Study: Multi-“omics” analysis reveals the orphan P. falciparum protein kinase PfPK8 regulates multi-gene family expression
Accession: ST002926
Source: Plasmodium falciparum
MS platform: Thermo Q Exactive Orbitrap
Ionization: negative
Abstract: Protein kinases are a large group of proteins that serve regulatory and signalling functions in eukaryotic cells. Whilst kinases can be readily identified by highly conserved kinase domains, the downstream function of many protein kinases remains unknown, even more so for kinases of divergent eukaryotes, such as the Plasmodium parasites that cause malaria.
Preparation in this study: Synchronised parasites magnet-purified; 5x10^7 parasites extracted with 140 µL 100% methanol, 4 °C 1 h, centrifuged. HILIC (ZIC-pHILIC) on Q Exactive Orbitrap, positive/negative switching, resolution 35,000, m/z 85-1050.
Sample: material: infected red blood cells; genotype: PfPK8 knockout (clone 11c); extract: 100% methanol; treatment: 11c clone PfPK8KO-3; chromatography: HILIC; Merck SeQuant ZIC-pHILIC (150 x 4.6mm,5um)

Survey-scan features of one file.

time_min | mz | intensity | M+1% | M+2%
28.58 | 298.247 | 6.8e4 | - | -
28.58 | 112.833 | 6.6e4 | - | -
28.60 | 471.262 | 2.0e5 | - | -
28.60 | 749.488 | 1.5e5 | - | -
28.60 | 863.566 | 1.3e5 | - | -
28.60 | 313.164 | 1.3e5 | - | -
28.60 | 353.200 | 1.3e5 | - | -
28.61 | 205.867 | 2.4e5 | - | -
28.61 | 212.835 | 2.3e5 | - | -
28.61 | 250.145 | 2.2e5 | - | -
28.61 | 309.174 | 1.8e5 | - | -
28.63 | 255.269 | 4.4e5 | - | -
28.63 | 112.997 | 2.4e5 | - | -
28.63 | 709.489 | 1.5e5 | - | -
28.63 | 256.167 | 1.5e5 | - | -
28.63 | 170.155 | 1.3e5 | - | -
28.63 | 431.251 | 1.1e5 | - | -
28.63 | 125.072 | 1.1e5 | - | -
28.63 | 325.214 | 7.5e4 | - | -
28.64 | 125.900 | 4.1e5 | - | -
28.64 | 715.465 | 2.0e5 | - | -
28.64 | 327.180 | 1.3e5 | - | -
28.66 | 386.238 | 1.3e5 | - | -
28.66 | 272.232 | 8.8e4 | - | -
28.67 | 451.277 | 2.4e5 | - | -
28.69 | 112.978 | 3.3e5 | - | -
28.69 | 699.479 | 3.2e5 | - | -
28.69 | 105.936 | 1.4e5 | - | -
28.69 | 216.830 | 1.1e5 | - | -
28.69 | 461.250 | 9.7e4 | - | -
28.71 | 223.798 | 8.5e4 | - | -
28.71 | 145.123 | 4.9e4 | - | -
28.74 | 761.479 | 3.4e5 | 44 | -
28.74 | 513.248 | 9.5e4 | - | -
28.75 | 778.458 | 6.8e4 | 78 | -
28.79 | 225.115 | 8.9e4 | - | -
28.79 | 864.573 | 4.9e4 | - | -
28.79 | 155.083 | 4.8e4 | - | -
28.80 | 777.454 | 1.5e5 | - | -
28.80 | 462.247 | 8.3e4 | - | -
28.80 | 716.468 | 5.8e4 | - | -
28.80 | 451.227 | 5.7e4 | - | -
28.80 | 799.437 | 5.5e4 | - | -
28.80 | 264.160 | 5.0e4 | - | -
28.82 | 473.311 | 3.8e5 | 29 | -
28.82 | 112.994 | 3.0e5 | - | -
28.82 | 112.973 | 1.3e5 | - | -
28.82 | 241.181 | 4.8e4 | - | -
28.82 | 292.192 | 4.6e4 | - | -
28.82 | 114.945 | 4.6e4 | - | -
28.83 | 371.219 | 8.1e4 | - | -
28.85 | 551.286 | 6.7e4 | - | -
28.85 | 536.313 | 4.7e4 | - | -
28.86 | 227.130 | 7.8e4 | - | -
28.86 | 161.046 | 4.7e4 | - | -
28.90 | 288.156 | 5.6e4 | - | -
28.91 | 745.560 | 9.5e4 | - | -
28.91 | 163.113 | 8.0e4 | - | -
28.93 | 112.979 | 2.4e5 | - | -
28.93 | 127.897 | 8.7e4 | - | -
28.93 | 223.798 | 7.9e4 | - | -
28.93 | 221.801 | 5.8e4 | - | -
28.93 | 225.796 | 5.0e4 | - | -
28.93 | 239.140 | 4.9e4 | - | -
28.93 | 312.237 | 4.8e4 | - | -
28.93 | 495.292 | 4.6e4 | - | -
28.94 | 716.524 | 9.0e4 | - | -
28.96 | 149.097 | 5.9e4 | - | -
28.98 | 255.244 | 4.6e4 | - | -
28.99 | 163.051 | 1.8e5 | - | -
28.99 | 103.015 | 9.3e4 | - | -
29.01 | 207.125 | 5.2e4 | - | -
29.01 | 196.867 | 4.7e4 | - | -
29.04 | 229.109 | 3.4e5 | 12 | -
29.04 | 132.868 | 5.2e4 | - | -
29.06 | 120.046 | 5.7e4 | - | -
29.07 | 112.977 | 2.8e5 | - | -
29.07 | 718.538 | 5.5e4 | - | -
29.07 | 306.076 | 4.6e4 | - | -
29.12 | 205.832 | 6.4e4 | - | -
29.12 | 214.118 | 5.9e4 | - | -
29.32 | 113.000 | 7.8e4 | - | -
29.37 | 112.979 | 2.1e5 | - | -
29.39 | 93.034 | 1.4e5 | - | -
29.48 | 112.992 | 1.5e5 | - | -
29.48 | 112.999 | 6.2e4 | - | -
29.50 | 112.997 | 1.5e5 | - | -
29.52 | 742.498 | 4.5e4 | - | -
29.68 | 150.002 | 8.6e4 | - | -
29.73 | 112.979 | 1.8e5 | - | -
29.77 | 100.985 | 4.0e5 | - | -
29.82 | 255.244 | 4.9e4 | - | -
29.85 | 1013.779 | 4.8e4 | - | -
29.93 | 112.976 | 2.6e5 | - | -
29.98 | 112.993 | 2.5e5 | - | -
30.05 | 112.977 | 2.6e5 | - | -
30.07 | 112.973 | 7.1e4 | - | -
30.12 | 112.997 | 1.3e5 | - | -
30.15 | 112.993 | 1.8e5 | - | -
30.27 | 149.018 | 7.4e4 | - | -
30.28 | 112.994 | 2.3e5 | - | -
30.35 | 112.972 | 6.1e4 | - | -
30.40 | 112.996 | 1.5e5 | - | -
30.43 | 112.977 | 2.6e5 | - | -
30.43 | 227.178 | 5.3e4 | - | -
30.55 | 112.998 | 5.9e4 | - | -
30.57 | 112.999 | 6.0e4 | - | -
30.60 | 112.994 | 2.2e5 | - | -
30.72 | 112.977 | 2.4e5 | - | -
30.85 | 112.979 | 1.7e5 | - | -
30.97 | 112.977 | 2.7e5 | - | -
30.98 | 227.177 | 5.3e4 | - | -
31.03 | 112.996 | 1.6e5 | - | -
31.05 | 96.970 | 1.4e5 | - | -
31.16 | 112.994 | 3.0e5 | - | -
31.16 | 227.225 | 5.8e4 | - | -
31.18 | 112.972 | 5.7e4 | - | -
31.28 | 112.977 | 2.5e5 | - | -
31.40 | 112.994 | 2.8e5 | - | -
31.53 | 112.979 | 1.4e5 | - | -
31.66 | 227.178 | 5.2e4 | - | -
31.71 | 112.974 | 1.5e5 | - | -
31.74 | 96.970 | 1.4e5 | - | -
31.77 | 112.977 | 2.5e5 | - | -
31.77 | 112.996 | 1.8e5 | - | -
31.84 | 112.977 | 2.5e5 | - | -
31.94 | 112.979 | 1.4e5 | - | -
